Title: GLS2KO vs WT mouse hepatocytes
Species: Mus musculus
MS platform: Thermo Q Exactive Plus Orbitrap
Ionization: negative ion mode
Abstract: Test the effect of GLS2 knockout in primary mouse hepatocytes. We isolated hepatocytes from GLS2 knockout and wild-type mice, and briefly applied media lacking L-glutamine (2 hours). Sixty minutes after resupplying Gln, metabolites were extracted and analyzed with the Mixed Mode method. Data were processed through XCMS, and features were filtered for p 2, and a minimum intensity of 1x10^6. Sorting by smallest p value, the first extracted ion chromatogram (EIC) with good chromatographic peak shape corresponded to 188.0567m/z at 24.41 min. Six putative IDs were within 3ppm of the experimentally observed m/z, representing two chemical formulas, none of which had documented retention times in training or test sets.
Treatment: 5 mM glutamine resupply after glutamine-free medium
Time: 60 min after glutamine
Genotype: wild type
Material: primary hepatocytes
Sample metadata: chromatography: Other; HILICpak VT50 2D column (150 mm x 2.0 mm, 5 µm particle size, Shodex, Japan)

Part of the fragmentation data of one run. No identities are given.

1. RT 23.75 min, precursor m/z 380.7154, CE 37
m/e	71.1322	126.9054	380.7156
Rel. Int.	2	100	13

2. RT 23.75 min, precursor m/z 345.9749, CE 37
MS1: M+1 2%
m/e	55.1933	55.4102	62.5734	71.3353	72.4472	97.0183	100.9463	117.8753
Rel. Int.	9	9	9	10	14	9	100	9

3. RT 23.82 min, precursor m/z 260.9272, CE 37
m/e	56.0568	78.9594	167.0327	227.2636
Rel. Int.	74	100	70	61

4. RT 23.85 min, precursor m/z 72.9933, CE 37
m/e	72.1512	72.9933
Rel. Int.	21	100

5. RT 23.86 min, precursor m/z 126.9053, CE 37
m/e	126.9054
Rel. Int.	100

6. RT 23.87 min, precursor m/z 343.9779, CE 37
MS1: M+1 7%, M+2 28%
m/e	70.2173	71.6338	73.0067	98.5722	98.9492	136.6188	313.5359
Rel. Int.	6	5	6	5	100	7	6

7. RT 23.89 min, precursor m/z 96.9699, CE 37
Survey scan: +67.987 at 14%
m/e	78.9593	96.9699
Rel. Int.	100	11

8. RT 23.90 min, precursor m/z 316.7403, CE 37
m/e	55.8022	57.4198	58.4505	60.1794	72.3130	126.9053	127.5963	132.6922	149.3432	316.7403
Rel. Int.	2	2	2	3	5	26	2	2	2	100

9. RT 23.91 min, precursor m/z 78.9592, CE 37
m/e	71.6984	78.9593
Rel. Int.	1	100

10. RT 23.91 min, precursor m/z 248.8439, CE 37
m/e	98.9494	112.9860	126.8460	126.9053	210.0892	214.1487	248.8439
Rel. Int.	100	4	2	12	3	3	19

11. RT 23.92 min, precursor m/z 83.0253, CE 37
m/e	53.4572	71.6621	71.6656	74.9168	76.0848	83.0252
Rel. Int.	6	16	9	7	7	100

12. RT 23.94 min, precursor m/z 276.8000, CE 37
m/e	126.9053	276.8000
Rel. Int.	100	96

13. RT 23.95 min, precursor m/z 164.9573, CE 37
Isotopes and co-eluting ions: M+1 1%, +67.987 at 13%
m/e	71.0242	78.9593	96.9699	120.9549	121.0297	136.9503	152.1873
Rel. Int.	1	50	100	9	5	2	1

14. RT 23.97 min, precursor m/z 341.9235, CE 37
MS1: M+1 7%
m/e	52.8460	73.5993	76.7545	91.7047	99.9475	126.9055	202.1035	332.5764
Rel. Int.	2	2	2	2	2	100	2	2

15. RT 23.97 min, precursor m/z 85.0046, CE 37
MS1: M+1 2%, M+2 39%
m/e	72.1692	85.0047
Rel. Int.	39	100

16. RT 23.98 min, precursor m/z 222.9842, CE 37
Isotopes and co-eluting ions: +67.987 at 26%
m/e	72.9931	136.9858	154.9965	180.9732	222.9840
Rel. Int.	48	79	100	12	9

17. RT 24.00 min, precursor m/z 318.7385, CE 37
m/e	72.6731	78.9335	82.3694	90.5270	91.5360	96.4673	126.9054	143.8068	153.4284	212.5393	318.7391
Rel. Int.	10	5	6	5	5	5	34	5	5	6	100

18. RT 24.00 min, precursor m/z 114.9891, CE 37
m/e	51.0787	71.0141	71.9870	71.9903	88.9698	102.9890
Rel. Int.	2	100	3	2	2	23

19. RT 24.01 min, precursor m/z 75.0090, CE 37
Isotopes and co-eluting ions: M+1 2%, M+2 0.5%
m/e	72.9934	75.0089
Rel. Int.	8	100

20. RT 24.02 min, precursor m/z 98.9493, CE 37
m/e	82.9543	98.9493
Rel. Int.	4	100

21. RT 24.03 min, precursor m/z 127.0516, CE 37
m/e	126.9053	127.0482
Rel. Int.	100	1

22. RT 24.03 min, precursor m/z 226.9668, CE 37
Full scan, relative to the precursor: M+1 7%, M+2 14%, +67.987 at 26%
m/e	68.9059	73.0460	73.9532	99.9261	102.9889	117.1275	122.9752	126.9058	130.9839	158.9787	161.0777
Rel. Int.	8	9	9	81	17	9	10	13	85	100	9

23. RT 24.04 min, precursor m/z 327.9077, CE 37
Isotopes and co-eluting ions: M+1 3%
m/e	126.9054
Rel. Int.	100

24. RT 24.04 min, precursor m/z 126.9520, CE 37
m/e	126.9054
Rel. Int.	100

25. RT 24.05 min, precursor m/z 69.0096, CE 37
m/e	52.5390	57.6557	63.7613	69.0098
Rel. Int.	60	55	56	100

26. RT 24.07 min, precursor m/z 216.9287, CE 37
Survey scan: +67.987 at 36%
m/e	63.9710	78.9594	96.9698	101.0055	139.9410	198.9179
Rel. Int.	5	40	100	13	5	10

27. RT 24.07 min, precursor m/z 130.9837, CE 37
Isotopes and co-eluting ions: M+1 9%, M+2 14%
m/e	76.7927	87.0454	105.2656
Rel. Int.	46	100	56

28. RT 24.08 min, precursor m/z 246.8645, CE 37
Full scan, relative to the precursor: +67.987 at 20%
m/e	78.9593	113.9231	126.9054	230.0236
Rel. Int.	13	3	100	5

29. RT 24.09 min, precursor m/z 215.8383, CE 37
m/e	77.6498	85.8385	99.6437	126.9052	215.8383
Rel. Int.	5	4	4	57	100

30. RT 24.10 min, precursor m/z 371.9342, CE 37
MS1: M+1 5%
m/e	126.9054
Rel. Int.	100

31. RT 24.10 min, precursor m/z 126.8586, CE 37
m/e	126.7571	126.9054	127.0486
Rel. Int.	1	100	1

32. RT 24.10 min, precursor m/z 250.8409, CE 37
m/e	62.9852	100.9464	126.9056	250.8422
Rel. Int.	4	100	5	17

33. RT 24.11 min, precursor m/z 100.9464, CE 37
m/e	84.9515	100.9465
Rel. Int.	4	100

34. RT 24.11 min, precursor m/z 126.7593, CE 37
m/e	126.9055	127.0517
Rel. Int.	100	1

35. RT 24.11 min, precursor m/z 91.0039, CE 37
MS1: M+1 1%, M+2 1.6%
m/e	57.0027	76.1092
Rel. Int.	98	100

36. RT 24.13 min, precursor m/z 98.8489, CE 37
m/e	82.9544
Rel. Int.	100

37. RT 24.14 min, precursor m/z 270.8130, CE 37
m/e	126.9054	270.8126
Rel. Int.	100	2

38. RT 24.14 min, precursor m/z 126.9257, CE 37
m/e	126.9053
Rel. Int.	100

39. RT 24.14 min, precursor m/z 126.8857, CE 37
m/e	126.9054	127.0501
Rel. Int.	100	1

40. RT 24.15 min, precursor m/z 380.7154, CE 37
m/e	126.9053	380.7161
Rel. Int.	100	10

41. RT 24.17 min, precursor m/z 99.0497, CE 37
m/e	82.9544	99.0501
Rel. Int.	100	15

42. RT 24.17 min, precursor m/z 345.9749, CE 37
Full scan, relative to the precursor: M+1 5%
m/e	100.0091	100.9464	104.0200	151.0268
Rel. Int.	13	100	14	16

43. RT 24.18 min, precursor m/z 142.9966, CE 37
m/e	55.0664	71.3963	75.0090	96.2631	104.7276	114.9891	119.7363
Rel. Int.	15	82	100	18	14	40	17

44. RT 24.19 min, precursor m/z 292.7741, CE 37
m/e	58.1213	62.7461	71.8177	76.4522	126.9054	142.2300	147.4876	178.0116	184.4212	292.7735
Rel. Int.	4	4	3	3	100	3	3	3	3	32

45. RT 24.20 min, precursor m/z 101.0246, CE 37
m/e	84.9514
Rel. Int.	100

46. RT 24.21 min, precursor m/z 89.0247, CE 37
m/e	50.1263	50.5024	51.2494	52.0923	66.2478	72.6705
Rel. Int.	63	65	57	59	69	100

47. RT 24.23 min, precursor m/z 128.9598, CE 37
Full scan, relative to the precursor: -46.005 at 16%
m/e	71.3348	71.8130	85.1107	107.6487	108.4722	124.7491
Rel. Int.	98	84	82	96	100	84

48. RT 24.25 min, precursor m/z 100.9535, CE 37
m/e	84.9515
Rel. Int.	100

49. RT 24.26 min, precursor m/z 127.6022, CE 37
m/e	52.2510	64.7404
Rel. Int.	100	98

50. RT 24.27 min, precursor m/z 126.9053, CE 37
m/e	126.9054
Rel. Int.	100

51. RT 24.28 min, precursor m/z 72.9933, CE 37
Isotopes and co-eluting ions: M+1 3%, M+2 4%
m/e	56.7968	72.9935
Rel. Int.	95	100

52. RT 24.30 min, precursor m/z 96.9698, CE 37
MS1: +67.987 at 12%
m/e	78.9592	96.9698
Rel. Int.	100	11

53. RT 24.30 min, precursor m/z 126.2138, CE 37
m/e	63.9614	71.6380	71.6413	126.2140
Rel. Int.	44	53	96	100

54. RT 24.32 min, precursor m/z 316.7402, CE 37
m/e	126.9055	236.7399	269.8617	316.7405
Rel. Int.	30	2	2	100

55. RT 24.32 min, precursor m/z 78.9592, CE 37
m/e	57.6785	72.6208	78.9593
Rel. Int.	1	3	100

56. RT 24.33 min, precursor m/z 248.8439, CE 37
m/e	98.9493	112.9859	126.9059	248.8441
Rel. Int.	100	2	11	19

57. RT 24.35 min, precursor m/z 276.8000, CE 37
m/e	126.9054	276.8002
Rel. Int.	100	83

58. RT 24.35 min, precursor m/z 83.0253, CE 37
m/e	52.7845	60.7721	65.2735	71.4848	83.0254
Rel. Int.	5	5	6	25	100

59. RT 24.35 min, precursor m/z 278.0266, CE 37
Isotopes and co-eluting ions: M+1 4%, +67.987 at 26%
m/e	90.8620	150.0176	166.0484	168.0271	187.9923	192.0296	210.0393	278.0272
Rel. Int.	5	6	6	4	5	5	100	9

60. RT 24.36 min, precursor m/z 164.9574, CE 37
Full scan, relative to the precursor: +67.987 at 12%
m/e	78.9593	96.9698	120.9548	121.0298
Rel. Int.	60	100	19	11

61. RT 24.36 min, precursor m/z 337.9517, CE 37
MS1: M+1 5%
m/e	102.0560	113.1394	126.9053	128.0349	170.0474	182.1250	188.0565	215.7975	277.9167
Rel. Int.	4	3	100	7	6	3	26	3	4

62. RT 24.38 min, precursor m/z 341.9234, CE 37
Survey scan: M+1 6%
m/e	51.5253	64.3043	70.9555	72.8135	73.4684	83.1781	126.9054	136.1861	165.3453	231.1037
Rel. Int.	1	1	1	2	1	1	100	1	1	1

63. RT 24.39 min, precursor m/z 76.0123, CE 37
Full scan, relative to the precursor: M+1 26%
m/e	51.8684	52.5136	64.3029	71.7101	72.8102	76.0124
Rel. Int.	14	16	15	17	17	100

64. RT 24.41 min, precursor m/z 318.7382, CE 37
m/e	52.8807	64.7983	72.1255	94.3371	110.7809	126.9054	136.2648	232.8578	318.7391
Rel. Int.	3	3	5	3	3	23	3	3	100

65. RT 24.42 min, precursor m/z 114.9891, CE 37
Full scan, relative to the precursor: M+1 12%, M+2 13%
m/e	52.6654	54.8076	65.2218	71.0139	71.3184	83.6726	96.6890	102.9891
Rel. Int.	5	5	6	7	27	5	7	100

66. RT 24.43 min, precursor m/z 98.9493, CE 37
m/e	82.9544	98.9494
Rel. Int.	4	100

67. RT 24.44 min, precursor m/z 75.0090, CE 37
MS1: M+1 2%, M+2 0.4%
m/e	72.9932	75.0089
Rel. Int.	5	100

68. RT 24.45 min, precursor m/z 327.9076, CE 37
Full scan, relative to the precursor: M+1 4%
m/e	126.9053
Rel. Int.	100

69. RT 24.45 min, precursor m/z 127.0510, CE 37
m/e	126.9052	127.0486
Rel. Int.	100	1

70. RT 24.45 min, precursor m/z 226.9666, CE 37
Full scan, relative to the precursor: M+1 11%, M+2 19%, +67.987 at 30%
m/e	99.9261	102.9892	130.9840	158.9789
Rel. Int.	19	26	71	100

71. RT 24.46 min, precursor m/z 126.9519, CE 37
m/e	126.9054	127.0499
Rel. Int.	100	1

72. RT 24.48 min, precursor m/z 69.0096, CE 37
m/e	55.6484	59.9994	60.4795	61.2179	63.4821	69.0097
Rel. Int.	60	59	62	59	82	100

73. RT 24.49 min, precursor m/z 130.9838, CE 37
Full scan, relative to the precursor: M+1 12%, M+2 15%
m/e	51.1021	55.2762	68.4745	72.0413	72.0449	87.0454
Rel. Int.	39	46	44	100	52	59

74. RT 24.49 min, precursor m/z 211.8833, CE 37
m/e	97.0442	126.9054	145.0110	211.8844
Rel. Int.	5	100	5	6
